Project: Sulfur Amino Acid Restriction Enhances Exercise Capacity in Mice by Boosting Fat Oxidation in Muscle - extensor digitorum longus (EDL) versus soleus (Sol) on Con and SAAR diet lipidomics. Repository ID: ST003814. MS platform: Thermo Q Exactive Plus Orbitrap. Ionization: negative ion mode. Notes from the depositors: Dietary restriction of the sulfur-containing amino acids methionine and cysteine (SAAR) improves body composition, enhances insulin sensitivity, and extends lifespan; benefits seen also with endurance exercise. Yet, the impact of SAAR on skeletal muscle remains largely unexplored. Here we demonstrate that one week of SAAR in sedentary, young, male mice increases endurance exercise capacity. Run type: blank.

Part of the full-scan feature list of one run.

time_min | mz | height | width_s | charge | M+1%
10.35 | 423.384 | 3.1e5 | 11 | 1 | 28
10.35 | 713.583 | 1.0e5 | 10 | 1 | 51
10.38 | 489.344 | 6.1e4 | 16 | - | -
10.40 | 757.611 | 3.2e5 | 11 | 1 | 46
10.40 | 733.566 | 1.2e5 | 13 | 1 | 61
10.40 | 761.590 | 1.0e5 | 9 | - | -
10.40 | 317.830 | 9.0e4 | 103 | - | -
10.40 | 327.254 | 7.9e4 | 16 | - | -
10.40 | 220.845 | 7.1e4 | 399 | - | -
10.40 | 297.823 | 6.4e4 | 102 | - | -
10.50 | 279.233 | 1.4e6 | 13 | 1 | 21
10.50 | 341.270 | 1.0e5 | 19 | 1 | 17
10.50 | 773.641 | 7.9e4 | 16 | 1 | 54
10.55 | 313.079 | 7.9e4 | 9 | - | -
10.57 | 242.176 | 3.2e5 | 11 | 1 | 13
10.57 | 746.169 | 2.0e5 | 9 | 1 | 61
10.57 | 223.028 | 1.7e5 | 13 | - | -
10.57 | 239.060 | 6.9e4 | 9 | - | -
10.59 | 767.688 | 1.7e5 | 10 | 1 | 51
10.59 | 315.833 | 1.3e5 | 43 | - | -
10.59 | 719.150 | 1.1e5 | 10 | 1 | 64
10.59 | 437.400 | 6.3e4 | 10 | 1 | 26
10.62 | 770.663 | 1.0e5 | 10 | 1 | 47
10.64 | 669.459 | 7.3e4 | 10 | 1 | 52
10.69 | 787.657 | 8.9e5 | 11 | 1 | 51
10.69 | 790.632 | 5.7e5 | 11 | 1 | 50
10.69 | 887.619 | 1.8e5 | 11 | 1 | 70
10.69 | 766.614 | 8.8e4 | 11 | 1 | 20
10.76 | 267.233 | 3.4e5 | 22 | 1 | 19
10.78 | 303.233 | 6.6e4 | 19 | - | -
10.86 | 417.322 | 3.3e5 | 10 | 1 | 27
10.90 | 420.068 | 1.2e5 | 11 | - | -
10.90 | 501.242 | 9.4e4 | 11 | 1 | 34
10.93 | 255.233 | 4.4e7 | 10 | 1 | 17
10.93 | 337.236 | 1.4e6 | 10 | 1 | 20
10.93 | 955.844 | 4.9e5 | 10 | 1 | 60
10.93 | 416.074 | 3.7e5 | 10 | 1 | 20
10.93 | 419.239 | 2.3e5 | 10 | 1 | 23
10.93 | 511.473 | 1.5e5 | 9 | 1 | 37
10.93 | 935.875 | 8.6e4 | 8 | 1 | 55
10.93 | 256.367 | 7.9e4 | 9 | - | -
10.93 | 476.085 | 7.7e4 | 13 | - | -
10.93 | 615.458 | 6.9e4 | 7 | - | -
10.93 | 351.221 | 6.3e4 | 10 | - | -
10.93 | 219.892 | 6.2e4 | 10 | - | -
10.95 | 313.192 | 1.2e5 | 13 | 1 | 23
10.95 | 533.455 | 1.1e5 | 7 | 1 | 49
10.95 | 355.158 | 7.9e4 | 13 | 1 | 32
10.97 | 255.365 | 3.7e5 | 13 | 1 | 17
11.02 | 223.840 | 1.0e5 | 420 | - | -
11.05 | 553.484 | 6.7e4 | 13 | - | -
11.09 | 551.338 | 1.2e5 | 16 | 1 | 35
11.09 | 554.313 | 1.2e5 | 13 | 1 | 34
11.09 | 527.293 | 6.7e4 | 10 | 1 | 28
11.12 | 297.280 | 1.5e5 | 22 | 1 | 24
11.21 | 281.249 | 8.0e6 | 10 | 1 | 19
11.21 | 363.252 | 2.4e5 | 11 | 1 | 21
11.21 | 442.090 | 8.6e4 | 11 | 1 | 24
11.33 | 223.028 | 3.8e5 | 12 | - | -
11.33 | 820.187 | 2.2e5 | 9 | 1 | 66
11.33 | 795.166 | 8.8e4 | 9 | 1 | 65
11.33 | 794.169 | 7.8e4 | 9 | - | -
11.36 | 239.060 | 1.5e5 | 10 | - | -
11.36 | 495.442 | 1.1e5 | 13 | 1 | 38
11.36 | 793.168 | 9.1e4 | 9 | - | -
11.38 | 465.431 | 2.7e5 | 11 | 1 | 29
11.43 | 355.286 | 6.0e4 | 20 | - | -
11.50 | 269.249 | 1.0e6 | 10 | 1 | 18
11.57 | 403.264 | 1.2e5 | 11 | 1 | 26
11.62 | 369.301 | 1.4e5 | 13 | 1 | 23
11.69 | 307.264 | 9.0e4 | 16 | 1 | 23
11.79 | 295.264 | 8.5e4 | 20 | 1 | 21
11.93 | 383.317 | 1.0e5 | 13 | 1 | 22
11.98 | 325.311 | 1.4e5 | 20 | 1 | 25
12.05 | 595.530 | 7.5e4 | 16 | 1 | 47
12.07 | 512.245 | 7.7e4 | 7 | 1 | 34
12.09 | 283.264 | 5.4e7 | 10 | 1 | 19
12.09 | 365.267 | 1.4e6 | 10 | 1 | 23
12.09 | 223.028 | 4.7e5 | 10 | - | -
12.09 | 983.875 | 3.7e5 | 10 | 1 | 65
12.09 | 567.536 | 3.0e5 | 8 | 1 | 44
12.09 | 894.205 | 2.6e5 | 10 | 1 | 72
12.09 | 447.271 | 2.4e5 | 10 | 1 | 29
12.09 | 448.099 | 2.2e5 | 10 | 1 | 21
12.09 | 239.060 | 1.6e5 | 10 | - | -
12.09 | 341.223 | 1.4e5 | 10 | 1 | 25
12.09 | 589.517 | 1.3e5 | 8 | 1 | 43
12.09 | 379.252 | 1.2e5 | 10 | 1 | 34
12.09 | 867.187 | 1.2e5 | 10 | 1 | 67
12.09 | 529.274 | 1.1e5 | 10 | 1 | 27
12.09 | 219.892 | 9.8e4 | 11 | - | -
12.09 | 313.078 | 8.2e4 | 8 | - | -
12.09 | 368.241 | 7.5e4 | 11 | - | -
12.09 | 421.299 | 7.1e4 | 10 | - | -
12.09 | 423.224 | 7.0e4 | 10 | - | -
12.09 | 224.028 | 6.4e4 | 16 | - | -
12.09 | 383.190 | 6.3e4 | 10 | - | -
12.12 | 444.106 | 6.6e5 | 11 | 1 | 23
12.12 | 762.632 | 1.5e5 | 10 | - | -
12.12 | 565.520 | 6.1e4 | 11 | 1 | 41
12.14 | 221.889 | 9.5e4 | 11 | - | -
12.14 | 504.117 | 8.4e4 | 13 | 1 | 37
12.14 | 217.850 | 7.5e4 | 183 | - | -
12.14 | 654.302 | 6.7e4 | 11 | - | -
12.21 | 261.813 | 8.8e4 | 420 | - | -
12.24 | 695.631 | 7.1e5 | 11 | 1 | 48
12.24 | 698.606 | 6.2e5 | 11 | 1 | 52
12.24 | 671.587 | 3.6e5 | 11 | 1 | 47
12.24 | 795.593 | 2.2e5 | 16 | 1 | 66
12.31 | 309.280 | 3.7e5 | 11 | 1 | 23
12.31 | 339.327 | 9.5e4 | 26 | - | -
12.33 | 769.571 | 1.0e5 | 10 | 1 | 49
12.33 | 813.566 | 7.8e4 | 9 | 1 | 51
12.33 | 797.601 | 6.1e4 | 17 | 1 | 50
12.36 | 715.600 | 4.7e6 | 10 | 1 | 47
12.36 | 718.575 | 3.7e6 | 13 | 1 | 48
12.36 | 691.556 | 2.0e6 | 11 | 1 | 46
12.36 | 815.561 | 1.4e6 | 13 | 1 | 61
12.36 | 701.584 | 1.6e5 | 10 | 1 | 42
12.36 | 787.530 | 8.3e4 | 10 | 1 | 58
12.40 | 537.489 | 1.2e5 | 11 | 1 | 44
12.43 | 507.478 | 2.5e5 | 11 | 1 | 39
12.45 | 654.303 | 6.3e4 | 9 | - | -
12.62 | 721.647 | 1.8e5 | 13 | 1 | 49
12.62 | 724.622 | 1.4e5 | 16 | 1 | 48
12.62 | 697.603 | 8.7e4 | 16 | - | -
12.62 | 364.322 | 8.5e4 | 10 | 1 | 26
12.62 | 821.608 | 6.9e4 | 19 | 1 | 60
12.69 | 297.280 | 2.0e5 | 11 | 1 | 22
12.71 | 741.616 | 1.0e6 | 14 | - | -
12.71 | 744.590 | 9.6e5 | 14 | 1 | 46
12.71 | 717.571 | 5.3e5 | 14 | - | -
12.71 | 841.578 | 3.6e5 | 14 | 1 | 65
12.71 | 397.332 | 1.8e5 | 11 | 1 | 24
12.71 | 521.494 | 6.0e4 | 9 | - | -
12.79 | 223.029 | 1.4e5 | 13 | - | -
12.79 | 313.079 | 6.9e4 | 9 | - | -
12.81 | 729.616 | 1.6e5 | 14 | - | -
12.81 | 968.225 | 1.6e5 | 9 | 1 | 83
12.81 | 732.591 | 1.2e5 | 14 | 1 | 46
12.81 | 705.571 | 7.7e4 | 11 | 1 | 54
12.95 | 411.158 | 7.8e4 | 183 | - | -
13.03 | 459.327 | 7.6e5 | 16 | 1 | 36
13.12 | 745.609 | 8.2e4 | 16 | - | -
13.12 | 796.595 | 7.3e4 | 23 | - | -
13.14 | 723.663 | 5.4e6 | 11 | 1 | 49
13.14 | 726.637 | 4.7e6 | 11 | 1 | 47
13.14 | 699.618 | 2.9e6 | 11 | 1 | 45
13.14 | 823.623 | 1.6e6 | 15 | 1 | 62
13.14 | 709.646 | 2.4e5 | 13 | 1 | 49
13.14 | 777.632 | 1.4e5 | 14 | 1 | 49
13.14 | 821.631 | 8.1e4 | 8 | 1 | 61
13.19 | 795.592 | 1.5e5 | 25 | - | -
13.19 | 803.655 | 7.5e4 | 14 | 1 | 45
13.21 | 672.292 | 1.1e5 | 8 | 1 | 31
13.21 | 817.568 | 9.9e4 | 18 | - | -
13.21 | 742.963 | 9.4e4 | 15 | - | -
13.21 | 720.196 | 7.0e4 | 14 | - | -
13.24 | 743.631 | 3.6e7 | 11 | 1 | 52
13.24 | 746.605 | 2.4e7 | 13 | 1 | 50
13.24 | 719.587 | 1.4e7 | 13 | 1 | 47
13.24 | 843.592 | 8.3e6 | 13 | 1 | 60
13.24 | 311.295 | 1.2e6 | 10 | 1 | 22
13.24 | 729.615 | 1.1e6 | 11 | 1 | 53
13.24 | 797.602 | 7.3e5 | 11 | 1 | 49
13.24 | 825.631 | 5.5e5 | 15 | 1 | 39
13.24 | 815.561 | 5.1e5 | 18 | - | -
13.24 | 841.596 | 3.4e5 | 13 | 1 | 56
13.24 | 967.879 | 2.7e5 | 11 | 1 | 62
13.24 | 939.849 | 2.5e5 | 11 | 1 | 61
13.24 | 744.284 | 2.0e5 | 14 | 1 | 49
13.24 | 742.994 | 1.9e5 | 13 | 1 | 49
13.24 | 949.765 | 1.8e5 | 13 | 1 | 60
13.24 | 773.640 | 1.5e5 | 13 | 1 | 45
13.24 | 981.767 | 1.5e5 | 13 | 1 | 62
13.24 | 790.611 | 1.4e5 | 10 | - | -
13.24 | 747.263 | 1.3e5 | 11 | 1 | 46
13.24 | 745.965 | 1.3e5 | 14 | 1 | 50
13.24 | 367.358 | 1.2e5 | 23 | - | -
13.24 | 805.644 | 8.9e4 | 13 | 1 | 49
13.24 | 977.796 | 8.0e4 | 11 | 1 | 67
13.24 | 819.509 | 7.4e4 | 13 | 1 | 65
13.24 | 340.924 | 7.3e4 | 410 | - | -
13.24 | 718.982 | 6.7e4 | 11 | 1 | 50
13.24 | 818.609 | 6.6e4 | 13 | 1 | 83
13.24 | 801.590 | 6.5e4 | 10 | - | -
13.26 | 846.450 | 1.5e5 | 13 | 1 | 48
13.26 | 844.452 | 1.4e5 | 13 | 1 | 59
13.26 | 801.546 | 1.0e5 | 13 | 1 | 54
13.26 | 746.950 | 7.1e4 | 15 | - | -
13.26 | 786.639 | 7.1e4 | 8 | - | -
13.26 | 679.561 | 6.1e4 | 11 | 1 | 50
13.28 | 683.605 | 3.4e5 | 11 | 1 | 56
13.28 | 995.784 | 2.5e5 | 13 | 1 | 65
13.28 | 720.210 | 7.7e4 | 11 | - | -
13.31 | 791.614 | 6.5e4 | 15 | - | -
13.33 | 519.348 | 2.7e5 | 11 | 1 | 43
13.33 | 579.535 | 1.2e5 | 11 | 1 | 39
13.33 | 522.322 | 5.9e4 | 10 | - | -
13.38 | 667.600 | 1.5e5 | 11 | 1 | 52
